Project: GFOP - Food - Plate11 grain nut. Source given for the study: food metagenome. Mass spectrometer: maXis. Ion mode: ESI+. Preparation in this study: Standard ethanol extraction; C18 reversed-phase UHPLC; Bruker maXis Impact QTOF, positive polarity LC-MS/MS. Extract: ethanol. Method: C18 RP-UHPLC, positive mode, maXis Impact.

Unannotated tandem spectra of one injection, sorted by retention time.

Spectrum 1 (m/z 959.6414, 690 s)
+ [≤ 5 %]:
533.3348 / 957.6599 / 823.5365 / 117.0916 / 765.4987 / 175.1352 / 447.2893 / 563.3766 / 203.1275 / 737.5156 / 87.0441 / 359.1986 / 475.2935 / 591.3798
+++ [> 20 %]:
959.6403

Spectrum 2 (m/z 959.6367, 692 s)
+ [≤ 5 %]:
591.3701 / 707.4533 / 957.1636 / 649.4214 / 939.6095 / 957.6893 / 475.2853 / 765.4902 / 937.1626 / 157.1021 / 417.2436 / 177.1174 / 823.5338
+++ [> 20 %]:
959.6378

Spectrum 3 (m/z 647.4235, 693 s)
++ [5–20 %]:
621.4132
+++ [> 20 %]:
647.4315

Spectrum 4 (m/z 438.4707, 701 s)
++ [5–20 %]:
200.2012
+++ [> 20 %]:
438.4692

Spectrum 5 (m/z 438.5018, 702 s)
+ [≤ 5 %]:
242.2831
++ [5–20 %]:
436.4681
+++ [> 20 %]:
438.5029

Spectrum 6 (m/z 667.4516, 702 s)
+ [≤ 5 %]:
423.2652 / 665.5361 / 622.0029
+++ [> 20 %]:
667.4484

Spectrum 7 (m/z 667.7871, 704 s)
+ [≤ 5 %]:
621.4164 / 496.3313 / 665.5277 / 651.4372 / 651.7711
+++ [> 20 %]:
667.7886

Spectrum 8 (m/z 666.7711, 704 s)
++ [5–20 %]:
652.1030 / 468.3104 / 651.4306 / 351.2268
+++ [> 20 %]:
666.7712

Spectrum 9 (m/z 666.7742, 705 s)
++ [5–20 %]:
651.4408 / 651.7726 / 438.2921 / 533.3269 / 409.2666 / 351.2354 / 510.5453 / 389.2444 / 447.2891
+++ [> 20 %]:
666.7716

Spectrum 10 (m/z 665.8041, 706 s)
+++ [> 20 %]:
651.7729 / 481.3125 / 447.2957 / 663.5002 / 663.4655 / 438.2907

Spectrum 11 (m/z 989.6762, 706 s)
+ [≤ 5 %]:
987.7104
+++ [> 20 %]:
989.6766

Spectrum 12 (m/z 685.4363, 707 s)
+++ [> 20 %]:
685.4365

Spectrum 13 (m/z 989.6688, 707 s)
++ [5–20 %]:
649.4097
+++ [> 20 %]:
989.6779

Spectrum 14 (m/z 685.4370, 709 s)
+++ [> 20 %]:
685.4368

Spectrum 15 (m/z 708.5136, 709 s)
++ [5–20 %]:
439.2042 / 665.4609 / 553.3372 / 609.4016
+++ [> 20 %]:
607.3917 / 551.3299 / 663.4543 / 495.2671 / 608.3972 / 664.4584 / 552.3323 / 496.2701

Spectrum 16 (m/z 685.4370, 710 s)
+++ [> 20 %]:
685.4371

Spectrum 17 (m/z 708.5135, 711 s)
++ [5–20 %]:
609.3989 / 665.4607 / 439.2025 / 553.3289 / 708.5111
+++ [> 20 %]:
607.3922 / 663.4560 / 551.3291 / 495.2666 / 608.3952 / 664.4582 / 552.3329 / 496.2719

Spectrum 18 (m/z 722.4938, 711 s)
++ [5–20 %]:
663.4544 / 495.2670 / 608.3954 / 664.4601 / 552.3357 / 496.2688
+++ [> 20 %]:
685.4376 / 686.4406 / 607.3939 / 551.3309

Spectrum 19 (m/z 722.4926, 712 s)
+ [≤ 5 %]:
496.2721
++ [5–20 %]:
607.3913 / 551.3289 / 663.4552 / 495.2663 / 608.3945 / 552.3347 / 664.4583
+++ [> 20 %]:
685.4363 / 686.4401

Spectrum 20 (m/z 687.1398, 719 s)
+ [≤ 5 %]:
685.3438 / 671.1186 / 666.6046
++ [5–20 %]:
616.4969 / 615.4965
+++ [> 20 %]:
687.1348 / 685.4370

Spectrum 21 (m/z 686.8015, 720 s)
+ [≤ 5 %]:
617.4993 / 684.4319 / 409.2636 / 615.4408
++ [5–20 %]:
616.4978 / 670.7811
+++ [> 20 %]:
686.8000 / 615.4976

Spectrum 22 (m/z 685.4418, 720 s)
++ [5–20 %]:
617.5180 / 670.7780
+++ [> 20 %]:
615.4961 / 685.4414 / 616.5013

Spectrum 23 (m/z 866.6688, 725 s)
+++ [> 20 %]:
866.6699

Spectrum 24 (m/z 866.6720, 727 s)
+ [≤ 5 %]:
802.5376
+++ [> 20 %]:
866.6716

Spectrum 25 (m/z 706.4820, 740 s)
+ [≤ 5 %]:
467.3104
++ [5–20 %]:
380.2479
+++ [> 20 %]:
706.4816

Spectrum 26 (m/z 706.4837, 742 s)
++ [5–20 %]:
705.4619 / 705.7941
+++ [> 20 %]:
706.4831 / 706.1482 / 706.8195

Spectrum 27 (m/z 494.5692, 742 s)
++ [5–20 %]:
491.2971 / 492.2980 / 242.2895
+++ [> 20 %]:
494.5666

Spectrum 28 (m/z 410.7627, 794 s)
+ [≤ 5 %]:
335.1904 / 216.9778
++ [5–20 %]:
319.1952 / 355.2167 / 163.0150 / 124.9999 / 184.0733 / 86.0965
+++ [> 20 %]:
337.2057 / 338.2096

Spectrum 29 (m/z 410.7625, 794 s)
+ [≤ 5 %]:
335.1897 / 216.9775 / 198.9685
++ [5–20 %]:
319.1953 / 355.2161 / 163.0162 / 124.9996 / 184.0733 / 86.0970
+++ [> 20 %]:
337.2057 / 338.2100

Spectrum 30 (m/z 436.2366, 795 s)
++ [5–20 %]:
256.9753 / 335.1903 / 280.9747 / 230.9580 / 246.9896 / 261.2220 / 109.1020 / 318.0000 / 313.2730 / 238.9619 / 317.1827 / 232.9722 / 240.9793 / 81.0669 / 163.0146 / 196.9571 / 109.0286 / 337.2029 / 339.2099 / 373.0191 / 262.9575 / 208.9724 / 210.9615 / 337.1841 / 135.1265
+++ [> 20 %]:
172.9529 / 316.9953 / 154.9430 / 190.9623 / 136.9317 / 298.9835 / 228.9769 / 335.0073 / 214.9654 / 95.0846 / 184.0720

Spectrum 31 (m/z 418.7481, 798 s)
+ [≤ 5 %]:
215.0456 / 189.0033 / 229.0598 / 332.1328 / 190.9991 / 266.9105 / 256.0059 / 349.1772 / 281.0898 / 284.1158 / 155.0145 / 201.0234
++ [5–20 %]:
336.1706 / 86.0962 / 351.1627 / 255.0710 / 331.1310 / 181.0266 / 352.1647 / 334.1610 / 283.1092 / 174.9910 / 329.1198 / 337.1717 / 199.0219 / 173.9977 / 240.1045
+++ [> 20 %]:
335.1681 / 333.1507 / 163.0161 / 125.0003 / 353.1794 / 184.0740
